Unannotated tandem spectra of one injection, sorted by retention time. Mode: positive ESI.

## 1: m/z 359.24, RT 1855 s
199.1258 : 76
219.0396 : 65
227.2108 : 107
246.0485 : 77
249.2560 : 110
257.0761 : 174
260.1363 : 73
271.1544 : 145
286.1988 : 87
288.2171 : 80
290.1441 : 70
291.2167 : 66
296.2574 : 116
297.0692 : 124
298.2148 : 79
299.1222 : 150
300.3218 : 124
301.3047 : 241
302.1935 : 96
313.1513 : 368
314.2977 : 141
315.2247 : 317
316.1377 : 186
317.2307 : 103
318.2264 : 127
323.1472 : 167
324.0529 : 96
330.2141 : 106
331.2119 : 250
332.1095 : 137
340.1877 : 161
341.0837 : 999
342.1722 : 757
343.0039 : 90
344.0916 : 121
350.1360 : 83

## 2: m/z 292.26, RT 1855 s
178.0978 : 38
191.1698 : 33
217.9360 : 44
219.1332 : 999
233.0232 : 37
234.2393 : 39
246.1774 : 46
247.1204 : 34
248.1430 : 109
250.1638 : 42
251.0071 : 37
264.1840 : 99
265.1935 : 39
274.1364 : 355
275.1659 : 169

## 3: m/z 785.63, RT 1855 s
316.2388 : 220
366.1576 : 170
384.3995 : 165
395.3964 : 214
401.4249 : 236
408.3903 : 190
427.1254 : 285
430.1756 : 177
434.3649 : 142
451.4776 : 213
453.0260 : 130
456.3973 : 271
462.3313 : 155
465.6922 : 305
468.2331 : 128
487.1125 : 130
489.0481 : 676
497.5597 : 164
513.6952 : 128
531.6495 : 135
540.3610 : 301
609.3930 : 213
642.2382 : 140
657.8205 : 145
676.6448 : 279
683.2499 : 999
689.4008 : 178
712.3411 : 149
727.7041 : 143
739.6735 : 316
741.5583 : 720
742.1148 : 528
743.5025 : 616
753.0916 : 153
766.4077 : 278
767.4445 : 775

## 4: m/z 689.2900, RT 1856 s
301.1570 : 159
308.9771 : 204
337.1189 : 184
343.3074 : 274
370.4448 : 165
376.2616 : 154
379.2701 : 182
388.1212 : 239
406.2964 : 209
475.3123 : 241
498.4194 : 181
544.4858 : 566
552.8328 : 340
560.6237 : 190
561.3381 : 240
562.6234 : 197
563.6009 : 213
569.3406 : 153
571.2343 : 257
573.2623 : 231
602.5656 : 210
604.4742 : 173
613.7690 : 408
620.4033 : 297
628.2817 : 508
629.6443 : 143
642.9037 : 481
643.5357 : 213
644.4688 : 243
645.3476 : 525
653.5369 : 271
657.9940 : 230
661.4036 : 244
670.4276 : 351
671.3426 : 999
672.5412 : 430

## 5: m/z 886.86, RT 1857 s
304.2902 : 236
377.3634 : 261
379.2774 : 205
403.0489 : 306
406.0917 : 436
411.3300 : 906
426.2823 : 275
454.4710 : 183
460.2433 : 783
465.3459 : 481
467.1581 : 647
474.1371 : 227
486.8270 : 552
494.2853 : 409
509.3113 : 461
510.2032 : 160
517.5043 : 467
523.0308 : 209
524.2537 : 344
535.2929 : 665
542.5958 : 534
549.0780 : 459
590.1318 : 301
685.5301 : 392
742.3680 : 633
749.3839 : 199
750.3688 : 505
751.2620 : 444
792.2914 : 235
802.4702 : 639
811.7140 : 317
818.3668 : 999
828.7667 : 600
844.8248 : 466
848.6138 : 211
850.1461 : 641

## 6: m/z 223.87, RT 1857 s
108.0139 : 156
125.0574 : 85
135.0849 : 56
135.9654 : 71
137.9322 : 105
150.0939 : 108
151.0800 : 129
152.0977 : 53
153.0161 : 70
162.1462 : 109
162.9734 : 185
164.0383 : 234
165.0341 : 247
166.0816 : 124
167.0124 : 65
168.1725 : 147
176.8966 : 59
178.0862 : 142
179.0736 : 100
180.1027 : 196
181.0592 : 171
182.0747 : 368
183.0061 : 443
188.0253 : 78
192.0087 : 80
193.1447 : 173
194.1386 : 117
195.0813 : 233
196.1288 : 150
197.1702 : 58
201.0747 : 81
205.1142 : 875
206.1176 : 999
207.0966 : 123
208.0709 : 72
209.0524 : 75

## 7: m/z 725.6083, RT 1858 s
296.0489 : 54
340.0900 : 39
359.2457 : 33
375.4019 : 84
377.3814 : 39
403.9456 : 35
431.0279 : 999
441.1674 : 43
445.2301 : 335
447.1299 : 77
449.3045 : 161
472.1678 : 59
473.3158 : 95
475.1786 : 48
519.2501 : 75
532.4256 : 61
573.3411 : 41
597.6119 : 56
605.2787 : 89
613.2014 : 71
635.5617 : 81
637.2659 : 72
640.3506 : 36
657.2510 : 61
667.0236 : 111
679.0844 : 160
681.4906 : 74
683.0056 : 53
684.5570 : 61
686.8099 : 57
695.9600 : 166
697.3664 : 46
701.4974 : 43
706.8151 : 63
707.4955 : 183
709.2261 : 34

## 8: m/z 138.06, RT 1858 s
55.0358 : 42
56.0456 : 233
56.9501 : 66
67.0574 : 68
69.0391 : 88
82.9552 : 53
85.0366 : 135
95.9341 : 642
96.8567 : 999
98.0265 : 127
109.0778 : 128
109.9838 : 656
110.8759 : 595
116.0536 : 201
120.0227 : 363
121.0611 : 810

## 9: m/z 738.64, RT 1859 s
248.2258 : 282
349.1113 : 189
356.3083 : 274
361.2443 : 194
367.1808 : 271
379.0657 : 340
394.8683 : 230
422.3430 : 386
423.8242 : 408
425.2828 : 300
433.3701 : 234
436.1729 : 183
444.1755 : 213
485.4254 : 186
508.3789 : 339
517.0281 : 198
561.0981 : 266
577.0074 : 216
578.4069 : 368
585.1456 : 498
587.3372 : 251
593.2823 : 799
594.9728 : 272
601.7939 : 539
610.9402 : 466
617.2562 : 333
640.3685 : 207
658.3647 : 420
670.4202 : 456
676.2075 : 999
679.2974 : 356
692.3284 : 194
695.0107 : 926
711.5093 : 204
719.5847 : 243
720.6814 : 903

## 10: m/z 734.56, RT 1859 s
310.1577 : 556
332.0924 : 166
335.2322 : 323
379.1477 : 197
382.3262 : 349
399.7796 : 238
400.3227 : 298
414.4214 : 197
416.3087 : 249
421.3364 : 161
436.0903 : 161
437.0005 : 165
446.9909 : 215
458.3611 : 191
517.2418 : 324
527.1982 : 324
566.2269 : 261
577.3367 : 176
590.7454 : 272
593.8328 : 643
597.7651 : 520
609.0306 : 249
621.5532 : 224
646.3182 : 192
660.3535 : 296
664.5141 : 245
665.9232 : 173
666.7311 : 615
674.0822 : 273
675.6490 : 227
687.9077 : 999
688.7782 : 295
690.4500 : 188
692.2786 : 222
716.0437 : 667
717.4790 : 203

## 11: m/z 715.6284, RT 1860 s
256.1426 : 148
342.1466 : 169
368.2675 : 234
384.0575 : 241
395.4879 : 148
410.1772 : 148
427.2451 : 176
430.8997 : 176
456.2499 : 209
495.2385 : 257
507.3024 : 249
515.3508 : 312
527.5965 : 175
532.0670 : 189
534.3530 : 217
557.3632 : 255
570.5834 : 200
578.9446 : 232
581.1349 : 274
587.7040 : 454
593.2082 : 301
595.3145 : 398
597.4670 : 180
613.6678 : 355
619.0536 : 228
625.9069 : 154
643.4218 : 150
647.3689 : 231
656.2704 : 225
657.6439 : 342
668.8598 : 588
671.5012 : 999
679.3169 : 289
683.1727 : 208
697.3085 : 611
698.5583 : 368

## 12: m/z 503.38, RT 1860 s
193.0611 : 196
207.0434 : 149
237.1204 : 62
281.0598 : 109
329.1444 : 97
333.2884 : 67
347.2496 : 80
357.1743 : 111
358.2647 : 70
361.0686 : 66
365.0049 : 108
377.0184 : 88
392.1783 : 67
400.2211 : 86
403.2125 : 95
413.1359 : 65
430.3197 : 91
434.8609 : 109
439.2675 : 144
443.3940 : 66
444.3676 : 146
445.2885 : 156
446.0871 : 71
458.3925 : 118
459.2491 : 382
460.1726 : 231
461.3322 : 99
467.2765 : 125
473.2262 : 105
474.2191 : 151
475.3727 : 217
485.2364 : 719
486.1607 : 408
486.8593 : 159
487.3627 : 999
494.9490 : 96

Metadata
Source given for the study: Coral reef sea water
Mass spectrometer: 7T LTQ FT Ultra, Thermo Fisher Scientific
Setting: near-shore hard bottom reef
Treatment: off reef seawater
Material: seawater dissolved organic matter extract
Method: reverse phase LC, positive ESI, FT-ICR
Project: MetaboLights MTBLS281 - GNPS Sponge exhalent seawater contains a unique chemical profile of dissolved organic matter
